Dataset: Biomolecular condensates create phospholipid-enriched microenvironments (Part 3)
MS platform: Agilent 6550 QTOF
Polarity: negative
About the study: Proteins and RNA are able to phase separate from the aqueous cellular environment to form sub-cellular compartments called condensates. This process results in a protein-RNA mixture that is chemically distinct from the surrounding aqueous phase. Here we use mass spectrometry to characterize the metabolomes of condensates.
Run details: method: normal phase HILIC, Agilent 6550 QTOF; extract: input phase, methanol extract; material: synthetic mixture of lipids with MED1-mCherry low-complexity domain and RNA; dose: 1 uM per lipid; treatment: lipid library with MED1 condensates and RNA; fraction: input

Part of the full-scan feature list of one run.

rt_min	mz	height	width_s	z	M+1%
1.70	170.083	1.9e5	4	-	-
1.70	755.055	1.5e5	4	-	-
1.70	426.032	1.3e5	4	-	-
1.70	964.110	1.2e5	3	-	-
1.72	291.086	2.3e7	41	1	18
1.72	247.093	9.4e4	24	-	-
1.72	273.073	7.0e4	26	-	-
1.72	290.100	5.7e4	28	-	-
1.74	305.099	1.0e5	34	-	-
1.74	246.003	5.3e4	7	-	-
1.74	215.067	5.2e4	51	-	-
1.74	233.078	4.6e4	52	-	-
1.78	413.977	7.2e4	5	-	-
1.82	571.165	1.4e5	6	1	33
1.82	863.255	7.2e4	6	-	-
1.85	198.955	5.5e4	14	-	-
1.87	330.919	2.0e5	12	1	28
1.87	258.921	1.1e5	10	-	-
1.87	311.912	4.9e4	10	-	-
1.87	329.922	4.8e4	12	-	-
1.87	276.933	4.5e4	11	-	-
1.88	312.909	2.0e5	13	1	28
1.88	286.912	8.1e4	20	-	-
1.88	232.925	4.0e4	19	-	-
1.90	336.899	7.7e4	20	-	-
1.90	212.930	4.8e4	20	-	-
1.90	288.909	4.6e4	19	-	-
1.92	209.935	1.7e5	18	-	-
1.92	172.958	8.3e4	18	-	-
1.93	208.935	1.7e6	18	-	-
1.93	210.933	6.3e5	19	-	-
1.93	165.020	1.6e5	12	-	-
1.93	211.932	6.2e4	19	-	-
1.93	351.049	5.5e4	21	-	-
1.95	233.155	8.5e4	31	-	-
1.95	392.060	4.6e4	18	-	-
1.95	369.059	4.5e4	24	-	-
1.97	326.031	3.0e5	23	-	-
1.97	138.020	1.3e5	20	-	-
1.97	130.958	6.3e4	24	-	-
1.98	201.016	5.0e4	12	-	-
1.98	417.072	4.6e4	51	-	-
1.98	282.041	4.0e4	24	-	-
1.98	184.020	3.9e4	13	-	-
2.00	154.966	1.6e5	16	-	-
2.02	182.023	1.2e5	15	-	-
2.02	309.171	5.6e4	40	-	-
2.02	345.150	5.1e4	45	-	-
2.02	431.220	4.7e4	49	-	-
2.02	296.064	4.4e4	16	-	-
2.02	239.049	4.3e4	40	-	-
2.03	343.995	3.7e5	61	1	15
2.03	242.176	2.1e5	37	-	-
2.03	278.153	9.0e4	37	-	-
2.03	344.163	5.8e4	53	-	-
2.13	691.398	6.6e4	46	1	43
2.18	315.042	1.6e5	47	-	-
2.25	388.190	6.9e4	35	1	28
2.28	352.213	4.9e4	36	-	-
2.28	140.977	4.2e4	49	-	-
2.28	142.974	4.0e4	49	-	-
2.38	276.014	1.2e5	7	1	18
2.38	242.045	5.4e4	16	-	-
2.38	303.050	5.3e4	18	-	-
2.38	153.006	4.5e4	9	-	-
2.40	212.034	5.8e4	14	-	-
2.46	230.044	4.4e4	16	-	-
2.48	384.020	2.6e5	7	1	16
2.48	305.023	2.0e5	5	1	15
2.50	127.017	2.1e5	20	-	-
2.51	129.015	7.4e4	21	-	-
2.53	80.965	3.1e5	28	-	-
2.53	382.005	5.0e4	10	1	18
2.54	276.138	1.0e5	6	1	20
2.54	277.192	5.3e4	5	-	-
2.56	260.143	6.6e4	4	-	-
2.58	311.154	3.7e5	4	1	18
2.58	34.968	3.5e5	27	-	-
2.58	36.966	1.9e5	28	-	-
2.63	591.059	7.2e4	6	1	23
2.66	365.221	4.8e4	8	1	22
2.71	798.097	4.5e4	8	1	33
2.74	110.976	1.7e5	29	-	-
2.76	92.928	1.7e5	68	-	-
2.76	94.925	1.1e5	68	-	-
2.79	184.008	6.3e4	10	-	-
2.81	152.003	6.9e4	10	-	-
2.81	128.999	5.3e4	4	-	-
2.81	130.995	4.7e4	7	-	-
2.81	691.398	4.0e4	10	-	-
2.83	184.996	1.8e6	9	1	6
2.83	91.041	1.4e6	10	1	4
2.83	343.995	5.6e5	16	1	15
2.83	192.052	4.5e5	8	-	-
2.83	163.025	4.4e5	11	1	7
2.83	555.220	2.2e5	4	1	31
2.83	571.165	2.1e5	10	1	33
2.83	315.041	2.1e5	133	1	13
2.83	166.985	1.9e5	10	-	-
2.83	226.048	1.6e5	11	-	-
2.83	89.025	1.6e5	12	-	-
2.83	335.047	1.5e5	9	1	15
2.83	519.149	1.2e5	11	-	-
2.83	447.134	1.0e5	10	1	23
2.83	182.980	9.6e4	9	-	-
2.83	121.033	7.3e4	8	-	-
2.83	228.041	5.6e4	10	-	-
2.83	342.006	4.1e4	9	-	-
2.83	305.099	4.0e4	8	-	-
2.84	497.168	7.6e5	18	1	28
2.84	483.151	1.5e5	17	1	25
2.84	511.183	6.9e4	18	-	-
2.84	173.057	6.2e4	8	-	-
2.84	293.176	4.8e4	61	-	-
2.84	349.026	4.7e4	4	-	-
2.86	134.895	3.4e5	19	-	-
2.86	138.985	2.4e5	6	-	-
2.86	188.982	2.1e5	5	-	-
2.86	220.988	1.6e5	4	-	-
2.86	136.892	1.3e5	20	-	-
2.86	863.256	1.0e5	4	-	-
2.86	238.980	9.0e4	5	-	-
2.86	252.996	7.5e4	5	-	-
2.86	270.986	6.8e4	4	-	-
2.86	665.354	5.7e4	34	1	37
2.86	202.998	5.2e4	5	-	-
2.86	302.993	4.7e4	4	-	-
2.86	417.075	4.6e4	5	-	-
2.86	135.895	4.4e4	18	-	-
2.86	285.001	4.2e4	4	-	-
2.88	248.081	4.4e5	9	2	28
2.88	789.257	2.9e5	6	-	-
2.88	241.073	8.7e4	12	-	-
2.88	791.258	5.4e4	5	-	-
2.88	775.241	5.2e4	5	-	-
2.88	255.088	4.4e4	17	-	-
2.91	138.020	9.5e4	25	-	-
2.91	190.016	5.1e4	71	-	-
2.93	326.031	2.7e5	57	1	21
2.94	234.005	1.5e5	71	-	-
2.94	424.063	1.0e5	14	-	-
2.94	130.956	7.0e4	31	-	-
2.96	109.992	2.8e5	17	-	-
2.96	535.060	4.0e4	9	-	-
2.98	402.083	2.2e6	14	1	14
2.98	242.976	4.0e4	8	-	-
2.99	137.036	1.4e5	15	-	-
2.99	417.071	4.4e4	57	-	-
3.06	639.086	5.8e4	12	-	-
3.06	414.080	5.3e4	23	-	-
3.08	346.998	4.3e4	10	-	-
3.16	248.974	1.0e6	248	1	3
3.16	105.019	1.1e5	15	-	-
3.17	1033.988	4.1e5	57	1	20
3.21	391.009	4.1e5	168	-	-
3.24	61.988	4.9e4	161	-	-
3.26	392.011	9.7e4	162	-	-
3.29	144.997	8.0e4	35	-	-
3.29	162.983	5.3e4	236	-	-
3.31	168.986	4.0e4	20	-	-
3.39	194.994	6.0e4	15	-	-
3.44	68.996	5.8e4	408	-	-
3.50	112.986	2.9e5	411	-	-
3.64	94.991	3.9e5	15	-	-
3.67	289.274	5.4e4	22	-	-
3.80	125.002	1.4e6	14	1	2
4.05	152.987	3.6e5	37	-	-
4.05	112.937	2.6e5	26	-	-
4.07	405.026	5.5e4	28	-	-
4.38	289.279	5.3e4	7	-	-
4.53	293.089	6.1e5	312	-	-
4.55	116.929	1.0e5	131	-	-
4.65	273.073	7.1e4	310	-	-
4.70	294.091	6.0e4	311	-	-
4.75	292.087	3.5e6	312	-	-
4.79	291.086	2.2e7	316	-	-
4.79	145.540	1.0e5	175	-	-
4.81	289.274	5.5e4	8	-	-
4.83	123.044	1.4e5	177	-	-
4.84	247.093	8.4e4	313	-	-
4.91	145.039	8.6e5	162	-	-
5.46	289.276	4.4e4	10	-	-
5.57	152.987	4.7e5	21	-	-
5.57	445.075	4.3e4	19	-	-
5.77	112.937	1.5e5	73	-	-
5.77	405.027	4.8e4	72	-	-
5.77	289.275	4.4e4	15	-	-
5.79	289.269	4.5e4	11	-	-
6.02	292.156	1.8e5	56	-	-
6.08	138.983	5.7e4	97	-	-
6.37	292.156	1.8e5	13	-	-
6.37	144.995	4.8e4	204	-	-
6.40	289.278	4.4e4	11	-	-
6.63	289.273	4.6e4	8	-	-
6.83	605.156	3.1e5	297	-	-
6.88	606.158	7.3e4	295	-	-
7.14	335.048	9.5e5	17	1	12
7.14	315.042	3.0e5	64	1	12
7.16	161.021	2.6e5	18	-	-
7.52	171.067	3.1e5	13	1	10
7.54	127.077	4.1e4	11	-	-
7.64	919.228	6.5e4	66	1	37
7.66	369.060	1.4e5	119	1	18
7.69	351.050	1.8e5	129	-	-
7.69	333.039	4.6e4	143	-	-
7.69	187.064	4.2e4	17	-	-
7.84	187.097	4.7e4	10	-	-
7.87	192.088	2.8e5	10	-	-
7.91	193.087	4.8e4	102	-	-
7.92	344.040	3.9e4	40	-	-
7.97	117.020	1.3e5	9	-	-
7.99	241.109	5.1e4	265	-	-
7.99	252.015	4.0e4	45	-	-
8.00	194.906	7.8e4	49	-	-
8.02	170.082	6.1e4	35	-	-
8.05	160.026	6.9e5	13	-	-
8.05	174.041	5.4e5	11	1	7
8.05	313.065	1.8e5	78	1	13
8.05	116.035	4.8e4	14	-	-
8.07	171.067	4.7e5	20	1	10
8.07	127.076	6.0e4	21	-	-
8.20	115.004	2.9e5	15	1	6
8.20	308.993	5.9e4	10	-	-
8.22	133.015	7.6e6	14	1	4
8.22	89.024	4.5e4	16	-	-
8.25	264.966	4.5e4	11	-	-
8.27	236.988	1.1e5	20	-	-
8.29	269.248	4.5e4	258	1	21
8.30	227.202	6.5e4	262	-	-
8.32	283.264	2.1e5	266	1	20
8.32	255.233	2.1e5	264	-	-
8.32	239.129	5.5e4	299	1	16
8.32	379.252	4.4e4	93	1	25
8.34	88.988	2.4e5	11	-	-
8.35	319.115	2.6e5	11	1	13
8.35	370.868	4.5e4	11	1	28
8.37	272.089	2.2e5	13	-	-
8.38	176.057	2.0e5	9	1	8
8.40	190.036	1.1e6	7	1	7
8.40	172.026	4.4e4	7	-	-
8.43	411.031	4.6e4	20	-	-
8.47	117.020	1.0e5	45	-	-
8.47	288.003	4.6e4	10	1	21
8.48	389.051	2.6e6	15	1	12
8.48	467.027	5.3e4	15	1	24
8.48	370.055	4.3e4	13	1	18
8.52	176.935	1.8e5	47	-	-
8.52	175.938	1.3e5	47	-	-
8.53	96.961	3.2e6	24	-	-
8.53	59.014	1.5e6	242	-	-
8.53	194.927	1.6e5	11	-	-
8.53	216.910	5.4e4	21	-	-
8.55	174.938	2.2e6	47	-	-
8.57	178.072	1.2e5	13	1	11
8.58	98.957	1.3e5	47	-	-
8.58	329.030	8.1e4	10	-	-
8.58	270.925	7.2e4	19	1	11
8.60	233.155	2.0e5	196	-	-
8.60	231.062	5.2e4	12	-	-
8.60	99.009	4.1e4	155	-	-
8.62	292.946	1.1e5	86	-	-
8.62	277.181	4.4e4	113	1	22
8.71	360.036	2.5e6	12	1	11
8.71	438.013	7.3e4	13	1	21
8.71	420.003	5.8e4	12	1	21
8.73	361.994	1.4e5	13	1	25
8.75	133.015	5.4e5	11	1	4
8.75	249.026	4.8e5	9	1	9
8.75	525.142	4.2e4	10	-	-
8.77	262.069	8.1e6	14	1	8
8.77	218.079	3.1e5	16	1	9
8.77	340.045	9.1e4	15	1	17
8.77	187.072	6.1e4	17	-	-
8.78	322.034	7.7e4	15	-	-
8.88	132.031	6.0e5	14	-	-
8.88	241.144	9.1e4	153	-	-
8.88	88.040	4.2e4	16	-	-
8.90	203.068	1.4e5	13	-	-
8.96	131.035	5.2e4	63	-	-
8.98	352.997	3.0e5	12	1	15
8.98	356.993	1.2e5	12	-	-
9.00	229.048	5.4e4	8	-	-
9.01	145.042	4.5e4	19	-	-
9.10	223.134	2.6e5	166	-	-
9.10	252.915	2.4e5	29	-	-
9.11	347.004	1.3e6	11	1	17
9.11	172.999	1.8e5	13	2	16
9.11	350.998	8.3e4	12	-	-
9.11	173.997	8.1e4	12	2	16
9.11	695.013	6.5e4	10	1	38
9.11	316.044	5.3e4	26	-	-
9.13	194.906	1.1e5	60	-	-
9.13	368.989	6.3e4	13	-	-
9.14	335.048	4.2e5	23	1	14
9.16	315.042	4.0e5	25	-	-
9.16	343.995	1.4e5	23	1	19
9.16	542.950	5.3e4	14	1	24
9.16	351.049	3.9e4	27	1	31
9.18	172.958	1.7e5	108	-	-
9.18	340.001	1.5e5	20	1	26
9.18	373.010	5.0e4	31	-	-
9.20	252.015	5.9e4	60	-	-
9.21	319.115	5.8e5	24	1	13
9.21	309.171	4.3e5	50	1	19
9.21	310.902	2.0e5	47	-	-
9.21	243.088	1.3e5	7	1	13
9.21	233.925	8.6e4	87	-	-
9.21	370.869	6.8e4	10	-	-
9.21	293.891	5.8e4	46	-	-
9.21	344.041	5.1e4	60	1	37
9.21	294.890	4.0e4	48	-	-
9.23	232.925	5.2e5	87	-	-
9.23	292.892	2.6e5	49	-	-
9.23	293.176	1.5e5	49	1	18
9.23	246.940	1.1e5	68	-	-
9.23	116.928	1.1e5	64	-	-
9.23	157.062	9.7e4	9	-	-
9.23	170.082	9.4e4	29	-	-
9.23	234.922	8.3e4	88	-	-
9.23	323.187	6.6e4	92	1	24
9.23	185.082	6.3e4	106	1	13
9.23	483.135	4.7e4	8	1	31
9.23	311.902	4.1e4	48	-	-
9.23	405.158	3.9e4	46	-	-
9.24	155.002	2.1e5	183	-	-
9.24	330.094	1.1e5	11	1	16
9.24	130.945	6.4e4	176	-	-
9.26	162.077	1.5e5	7	-	-
9.26	115.921	1.0e5	178	-	-
9.26	100.934	4.1e4	174	-	-
9.31	327.081	8.1e4	27	-	-
9.31	289.115	5.7e4	14	-	-
9.33	351.998	5.7e4	12	-	-
9.36	403.067	5.7e5	20	1	14
9.36	383.076	1.9e5	26	1	17
9.36	653.108	4.6e4	11	-	-
9.38	365.064	4.8e4	27	-	-
9.39	611.205	3.0e5	14	1	24
9.39	405.025	2.9e5	27	1	24
9.39	273.073	2.6e5	27	1	13
9.39	633.187	1.0e5	12	1	30
9.41	305.101	2.2e7	27	1	17
9.43	191.020	1.1e5	9	-	-
9.48	589.160	4.7e4	11	-	-
9.53	261.074	6.4e6	14	1	11
9.53	359.040	1.8e5	14	1	15
9.54	339.049	6.1e4	13	-	-
9.54	360.999	5.0e4	14	-	-
9.54	321.038	4.8e4	13	-	-
9.64	389.051	1.6e5	12	-	-
9.64	145.039	1.2e5	11	-	-
9.64	292.892	8.7e4	14	-	-
9.64	605.156	5.2e4	9	-	-
9.64	313.064	4.5e4	11	-	-
9.66	292.088	8.9e5	10	-	-
9.66	310.902	5.6e4	15	-	-
9.66	369.060	5.3e4	12	-	-
9.66	391.010	5.2e4	10	-	-
9.71	604.177	6.8e4	14	-	-
9.71	203.067	4.0e4	23	-	-
9.76	312.081	4.2e4	15	-	-
9.77	388.067	2.1e5	15	-	-
9.77	246.110	6.1e4	11	-	-
9.79	290.101	1.7e7	12	-	-
9.79	581.206	2.2e5	9	1	24
9.79	603.187	1.2e5	10	-	-
9.79	390.026	1.1e5	12	-	-
9.81	368.076	8.5e4	14	-	-
9.84	215.068	1.3e6	12	1	8
9.86	634.126	4.2e4	7	-	-
9.87	314.994	5.5e4	13	-	-
9.87	635.113	4.6e4	8	-	-
9.89	343.020	9.0e4	9	-	-
9.92	344.006	1.1e5	12	1	16
9.94	249.024	4.6e4	9	-	-
9.96	307.080	2.4e6	9	1	11
9.96	405.070	1.3e5	11	1	16
9.96	176.943	1.2e5	10	-	-
9.96	233.078	1.2e5	11	-	-
9.96	157.098	9.7e4	11	-	-
9.96	201.088	6.6e4	11	-	-
9.96	385.055	6.3e4	11	-	-
9.97	98.965	4.2e4	11	-	-
10.02	315.041	1.4e5	20	-	-
10.02	335.047	1.1e5	18	1	13
10.02	292.892	8.7e4	14	-	-
10.02	310.902	5.7e4	14	-	-
10.02	310.174	4.0e4	40	-	-
10.04	194.906	7.7e4	18	-	-
10.09	313.065	5.4e4	15	-	-
10.11	333.039	5.1e4	31	-	-
10.12	351.050	1.7e5	15	1	17
10.12	369.060	1.3e5	15	1	17
10.14	389.051	2.8e5	12	1	14
10.14	391.009	1.8e5	12	1	24
10.14	123.044	5.1e4	26	-	-
10.24	238.892	9.5e4	23	-	-
10.29	605.146	5.3e5	9	1	35
10.29	313.054	3.3e5	9	1	23
10.29	919.207	6.4e4	7	-	-
